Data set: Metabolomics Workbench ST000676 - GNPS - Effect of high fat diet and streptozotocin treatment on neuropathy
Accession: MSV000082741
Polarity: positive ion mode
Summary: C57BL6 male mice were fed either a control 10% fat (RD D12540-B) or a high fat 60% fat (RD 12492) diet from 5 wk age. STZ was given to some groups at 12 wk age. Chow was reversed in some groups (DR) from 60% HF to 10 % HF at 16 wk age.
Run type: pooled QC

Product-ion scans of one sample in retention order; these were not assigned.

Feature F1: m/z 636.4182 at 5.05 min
{"mz_values": [88.1126, 563.2100, 563.2327, 619.3005, 619.4102, 636.4163],
 "intensity_values": [9, 1, 5, 30, 12, 100]}

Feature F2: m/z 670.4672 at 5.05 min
{"mz_values": [119.0864, 239.2348, 385.2943, 501.3310, 501.3606, 519.3663, 519.3973, 625.3856, 625.4279, 653.4537, 653.4843],
 "intensity_values": [23, 25, 52, 8, 32, 76, 4, 16, 13, 100, 37]}

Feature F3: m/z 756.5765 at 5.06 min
{"mz_values": [147.1123, 203.1764, 353.3191, 545.4981, 545.5161, 597.4865, 738.5237],
 "intensity_values": [13, 19, 15, 70, 43, 7, 100]}

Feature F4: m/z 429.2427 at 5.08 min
{"mz_values": [59.0661, 165.0889, 429.2369],
 "intensity_values": [2, 6, 100]}

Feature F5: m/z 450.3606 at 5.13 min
{"mz_values": [59.0621, 59.0829, 60.0645, 71.0862, 85.1050, 127.1513, 149.0192, 433.3281, 433.3517, 433.3656],
 "intensity_values": [100, 4, 19, 8, 3, 8, 22, 60, 12, 7]}

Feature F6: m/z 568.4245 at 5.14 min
{"mz_values": [119.0915, 139.1158, 157.1108],
 "intensity_values": [44, 31, 100]}

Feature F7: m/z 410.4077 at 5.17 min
{"mz_values": [59.0592, 113.1378, 132.1377, 149.0174, 149.0233, 150.0286, 151.0245, 392.2891, 393.2653, 393.2982, 393.3381, 393.3654, 393.3899, 410.4118],
 "intensity_values": [25, 8, 12, 7, 12, 12, 7, 4, 11, 61, 4, 13, 14, 100]}

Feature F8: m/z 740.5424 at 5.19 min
{"mz_values": [104.1078, 184.0725, 350.3545, 364.2747, 551.4896, 557.4850, 581.4803, 638.4670, 639.4356, 680.5276, 680.5526, 681.4570, 681.4936, 697.5125, 698.5064, 698.5306, 720.4879, 722.5204, 740.5333],
 "intensity_values": [1, 5, 7, 5, 3, 4, 1, 2, 3, 1, 3, 13, 1, 18, 2, 17, 8, 22, 100]}

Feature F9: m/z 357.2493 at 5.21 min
{"mz_values": [59.0608, 79.0563, 82.0713, 86.0934, 118.9190, 120.9388, 162.9448, 197.0824, 222.0197, 236.2326, 239.1457, 240.0294, 264.2745, 340.3620, 348.2479, 357.2481],
 "intensity_values": [2, 2, 2, 1, 4, 2, 14, 2, 5, 3, 2, 1, 2, 24, 30, 100]}

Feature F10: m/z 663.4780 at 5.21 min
{"mz_values": [59.0595, 59.0634, 184.0702, 303.1356, 495.2639, 601.2188, 663.4721],
 "intensity_values": [1, 4, 1, 2, 1, 1, 100]}

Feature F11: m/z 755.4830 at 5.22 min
{"mz_values": [365.1415, 514.4556, 638.4549, 697.5298, 755.4932],
 "intensity_values": [2, 4, 10, 44, 100]}

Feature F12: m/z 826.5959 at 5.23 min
{"mz_values": [184.0735, 767.4894, 808.5884, 826.5916],
 "intensity_values": [14, 3, 81, 100]}
